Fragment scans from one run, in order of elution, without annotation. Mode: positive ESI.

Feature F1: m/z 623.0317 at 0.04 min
large, > 40 %: m/z 477.9895,540.0066,623.0322
medium, 10–40 %: m/z 331.9526,393.9676,413.9734,415.9718,455.9848,475.9940,541.0065,558.0171
small, ≤ 10 %: m/z 125.9914,245.9376,269.9360,287.9464,289.9450,290.9256,291.9356,351.9633,353.9590,373.9599,395.9628,411.9781,457.9810,478.9934,559.0214

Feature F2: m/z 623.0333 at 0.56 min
large, > 40 %: m/z 477.9890,540.0059,623.0325
medium, 10–40 %: m/z 289.9398,331.9539,393.9694,413.9776,415.9709,455.9842,475.9947,541.0094,558.0168
small, ≤ 10 %: m/z 247.9304,269.9384,274.9343,287.9463,290.9300,291.9416,309.9481,329.9632,351.9604,352.9469,353.9490,391.9720,395.9682,411.9814,457.9841,559.0187

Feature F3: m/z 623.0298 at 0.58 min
large, > 40 %: m/z 477.9891,540.0059,623.0319
medium, 10–40 %: m/z 331.9530,351.9599,393.9691,413.9720,415.9746,455.9889,475.9957,541.0060,558.0150
small, ≤ 10 %: m/z 125.9905,274.9326,287.9442,289.9449,290.9258,311.9455,329.9532,333.9487,349.9641,353.9550,371.9661,373.9635,395.9697,457.9843,478.9915,559.0098

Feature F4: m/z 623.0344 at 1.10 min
large, > 40 %: m/z 477.9896,540.0060,623.0302
medium, 10–40 %: m/z 331.9527,351.9623,393.9682,413.9761,415.9723,455.9900,475.9942,541.0099,558.0179
small, ≤ 10 %: m/z 125.9907,204.9722,269.9390,287.9476,289.9437,290.9282,291.9391,292.9231,309.9430,329.9549,353.9524,373.9660,395.9630,457.9788,478.9791,559.0181

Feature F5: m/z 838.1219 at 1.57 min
large, > 40 %: m/z 622.0297
medium, 10–40 %: m/z 144.0815,217.0992
small, ≤ 10 %: m/z 144.0564,168.0566,217.0622,218.0999,299.0620,355.0761,357.0771,371.1258,494.1123,596.1110,621.9036,623.0309

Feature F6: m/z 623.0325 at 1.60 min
large, > 40 %: m/z 540.0060,623.0333
medium, 10–40 %: m/z 331.9530,351.9592,393.9688,413.9781,415.9731,455.9850,475.9972,477.9924,541.0090,558.0170
small, ≤ 10 %: m/z 269.9372,287.9499,289.9453,290.9283,291.9381,311.9477,329.9567,333.9529,353.9534,373.9631,395.9702,416.9589,457.9831,478.9817,557.9254,559.0178

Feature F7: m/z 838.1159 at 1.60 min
large, > 40 %: m/z 622.0309
medium, 10–40 %: m/z 144.0818,217.0958,623.0170
small, ≤ 10 %: m/z 218.0860,239.0913,421.9012,621.8809,622.9745,624.0112

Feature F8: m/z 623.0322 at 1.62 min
large, > 40 %: m/z 540.0061,623.0331
medium, 10–40 %: m/z 331.9534,393.9720,413.9731,415.9702,455.9889,475.9939,477.9867,541.0110,558.0176
small, ≤ 10 %: m/z 125.9899,269.9380,274.9288,287.9491,289.9443,290.9307,292.9248,329.9580,349.9670,351.9602,353.9560,373.9654,395.9689,416.9698,457.9831,478.9900,559.0154

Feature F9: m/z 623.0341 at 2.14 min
large, > 40 %: m/z 477.9891,540.0067,623.0316
medium, 10–40 %: m/z 331.9523,351.9624,393.9698,413.9787,415.9720,455.9845,475.9919,541.0083,558.0176
small, ≤ 10 %: m/z 269.9401,287.9486,289.9411,290.9225,291.9378,311.9523,333.9523,349.9651,353.9572,373.9659,391.9765,395.9655,416.9611,457.9828,478.9890,559.0156

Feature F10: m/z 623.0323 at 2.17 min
large, > 40 %: m/z 540.0058,623.0320
medium, 10–40 %: m/z 331.9534,393.9702,413.9731,415.9742,455.9872,475.9934,477.9889,541.0088,558.0142
small, ≤ 10 %: m/z 269.9384,287.9478,289.9444,290.9298,291.9394,329.9615,333.9477,349.9674,351.9601,352.9489,353.9546,373.9637,391.9514,395.9645,457.9857,478.9848,559.0218

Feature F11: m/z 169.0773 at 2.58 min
large, > 40 %: m/z 169.0762
medium, 10–40 %: m/z 115.0554
small, ≤ 10 %: m/z 116.0569,131.0659,158.0418

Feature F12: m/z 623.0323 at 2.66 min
large, > 40 %: m/z 477.9894,540.0068,623.0317
medium, 10–40 %: m/z 289.9432,331.9505,351.9578,393.9710,413.9766,415.9731,455.9869,475.9944,541.0015,558.0153
small, ≤ 10 %: m/z 125.9929,269.9296,291.9423,329.9579,333.9489,349.9651,352.9445,353.9596,354.9365,373.9638,395.9719,457.9799,478.9863,494.0034,559.0232

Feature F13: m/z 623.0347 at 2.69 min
large, > 40 %: m/z 540.0064,623.0334
medium, 10–40 %: m/z 331.9525,393.9706,413.9774,415.9700,455.9868,475.9945,477.9885,541.0089,558.0168
small, ≤ 10 %: m/z 247.9315,269.9384,287.9496,289.9439,290.9288,311.9492,329.9603,333.9506,349.9639,351.9606,352.9487,353.9571,395.9620,411.9819,457.9818,478.9879,559.0198

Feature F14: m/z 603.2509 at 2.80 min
large, > 40 %: m/z 478.2134,479.2281,586.2336
medium, 10–40 %: m/z 146.0976,149.0634,154.0583,183.0937,199.0759,207.0816,216.1272,233.0797,267.1060,271.1324,300.0963,332.1041,357.1746,360.2789,385.1190,385.2110,395.1492,414.1706,454.0110,460.2014,481.2151,511.7108

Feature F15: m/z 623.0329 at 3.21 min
large, > 40 %: m/z 540.0071,623.0327
medium, 10–40 %: m/z 351.9588,393.9660,413.9755,415.9702,455.9855,475.9953,477.9868,541.0058,558.0192
small, ≤ 10 %: m/z 204.9717,287.9442,289.9438,290.9297,291.9358,309.9449,311.9424,331.9556,333.9441,349.9647,352.9452,353.9579,391.9752,395.9590,457.9873,478.9867,559.0119

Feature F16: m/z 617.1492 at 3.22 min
large, > 40 %: m/z 477.9953,540.0154,617.1478
medium, 10–40 %: m/z 185.9235,186.9653,190.0688,203.0804,215.1462,254.1023,286.1466,290.9416,304.1795,331.0939,331.9327,393.9673,402.1853,413.9720,415.9605,441.0830,456.0132,464.2408,475.9839,528.6504,530.3073,539.8965,560.0099,596.2095,615.2567

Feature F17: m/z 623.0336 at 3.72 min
large, > 40 %: m/z 477.9896,540.0060,623.0310
medium, 10–40 %: m/z 331.9509,393.9720,413.9765,415.9702,455.9853,475.9911,541.0101,558.0182
small, ≤ 10 %: m/z 269.9346,274.9265,287.9448,289.9403,290.9283,291.9302,329.9566,333.9469,349.9624,351.9576,353.9555,391.9632,395.9669,457.9873,478.9829,539.8898,559.0170

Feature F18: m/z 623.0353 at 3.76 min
large, > 40 %: m/z 477.9910,540.0060,623.0316
medium, 10–40 %: m/z 331.9548,393.9724,413.9763,415.9706,455.9877,475.9945,541.0139,558.0189
small, ≤ 10 %: m/z 245.9378,269.9370,287.9476,289.9441,291.9396,311.9493,329.9590,333.9546,351.9595,352.9379,353.9580,373.9597,395.9629,411.9840,457.9853,478.9817,539.9196

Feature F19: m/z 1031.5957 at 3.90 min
large, > 40 %: m/z 462.2660
medium, 10–40 %: m/z 460.2459,463.2679,480.2787,512.2728
small, ≤ 10 %: m/z 126.0216,208.0642,319.2415,335.2363,337.2523,338.2644,382.1931,387.2468,420.2243,461.2590,464.2721,478.2551,479.2366,481.2802,494.2495,496.2672,498.2881,513.2689,514.2796,538.2888

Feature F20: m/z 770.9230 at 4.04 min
large, > 40 %: m/z 496.2718,514.2837
medium, 10–40 %: m/z 335.2344,336.2409,460.2514,478.2636,497.2763,515.2841
small, ≤ 10 %: m/z 208.0598,253.1585,335.1588,353.2455,371.2588,378.1667,461.2528,462.2516,479.2671,480.2556,498.2687,499.2812,516.2917

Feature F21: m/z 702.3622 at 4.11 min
large, > 40 %: m/z 208.0625,337.2506,462.2637
medium, 10–40 %: m/z 126.0209,209.0666,338.2554,463.2657,464.2712
small, ≤ 10 %: m/z 121.1044,184.1077,210.0615,213.1646,222.0825,227.1526,227.1800,243.1726,319.2392,338.1926,354.1716,355.2713,480.2767,481.2873,484.2588,498.2906,516.3010,517.2629,517.3068,520.2646

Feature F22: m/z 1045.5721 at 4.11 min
large, > 40 %: m/z 478.2612,496.2711,514.2826,532.2936,536.2615
medium, 10–40 %: m/z 253.1925,255.2108,335.2347,353.2453,460.2477,462.2626,479.2707,480.2685,497.2715,515.2830,516.2850,518.2475,533.3019
small, ≤ 10 %: m/z 271.2003,461.2534,494.2648,498.2805,530.2861,532.2168,534.2183,534.2557,537.2733,538.2784

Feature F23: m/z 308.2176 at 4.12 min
large, > 40 %: m/z 290.2110,308.2209
medium, 10–40 %: m/z 179.1326,291.2120
small, ≤ 10 %: m/z 122.0606,123.0673,126.0219,136.0747,179.1030,180.1290,192.1414,262.1778,262.2186,263.2117,292.2137

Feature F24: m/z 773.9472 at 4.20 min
large, > 40 %: m/z 462.2657,516.2981
medium, 10–40 %: m/z 208.0631,337.2503,463.2692,480.2766,498.2877,517.3015
small, ≤ 10 %: m/z 338.2549,464.2679,481.2782,499.2908,500.2825,518.3007

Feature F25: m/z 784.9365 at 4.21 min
large, > 40 %: m/z 462.2654,538.2806
medium, 10–40 %: m/z 208.0620,337.2528,413.2656,463.2682,480.2783,498.2878,516.2966,520.2651,539.2837,540.2818
small, ≤ 10 %: m/z 148.0039,209.0661,338.2537,414.2706,431.2755,462.1405,464.2655,481.2801,484.2457,499.2925,502.2601,517.3024,518.2872,521.2753,522.2775,538.1588

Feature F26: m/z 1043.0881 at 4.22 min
large, > 40 %: m/z 516.2970,538.2798
medium, 10–40 %: m/z 462.2684,463.2695,480.2751,498.2890,517.3021,539.2836,1031.5955,1032.5911
small, ≤ 10 %: m/z 208.0673,337.2505,464.2675,481.2821,499.2873,518.2963,520.2668,521.2668,540.2851,541.2894,641.3127,663.2913,928.5154,928.5762,1033.6030,1034.5994

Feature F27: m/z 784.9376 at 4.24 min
large, > 40 %: m/z 462.2660,538.2805
medium, 10–40 %: m/z 208.0638,337.2513,413.2616,463.2680,480.2762,498.2901,502.2613,516.3005,520.2732,539.2839
small, ≤ 10 %: m/z 126.0217,148.0046,338.2560,414.2725,431.2777,464.2660,465.2715,481.2790,484.2534,499.2899,517.2977,518.3000,521.2736,538.1777,540.2834,541.2852

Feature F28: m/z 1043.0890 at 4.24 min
large, > 40 %: m/z 516.2990,538.2800
medium, 10–40 %: m/z 462.2672,480.2782,498.2870,517.3013,539.2863,1031.5922,1032.6021
small, ≤ 10 %: m/z 208.0614,337.2519,463.2719,464.2676,481.2768,499.2921,516.1844,518.3031,520.2712,540.2768,541.2822,641.3156,928.5471,1033.6006

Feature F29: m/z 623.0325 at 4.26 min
large, > 40 %: m/z 540.0063,623.0317
medium, 10–40 %: m/z 331.9536,393.9695,413.9748,415.9736,455.9871,475.9944,477.9886,541.0059,558.0159
small, ≤ 10 %: m/z 125.9908,204.9723,245.9382,287.9471,289.9428,290.9264,291.9398,311.9522,329.9583,349.9687,351.9568,353.9574,373.9659,395.9609,457.9824,478.9859,559.0208

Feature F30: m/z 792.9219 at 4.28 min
large, > 40 %: m/z 462.2657
medium, 10–40 %: m/z 208.0632,337.2553,463.2692,464.2707,480.2780,498.2874,500.2128,516.3006,538.2806,560.2565
small, ≤ 10 %: m/z 209.0709,338.2521,429.2406,431.2881,462.1364,481.2827,499.2957,501.2212,502.2507,517.3020,518.2253,518.3068,519.2278,520.2813,536.2545,539.2857,561.2589

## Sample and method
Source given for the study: animalia
Instrument: maXis
Preparation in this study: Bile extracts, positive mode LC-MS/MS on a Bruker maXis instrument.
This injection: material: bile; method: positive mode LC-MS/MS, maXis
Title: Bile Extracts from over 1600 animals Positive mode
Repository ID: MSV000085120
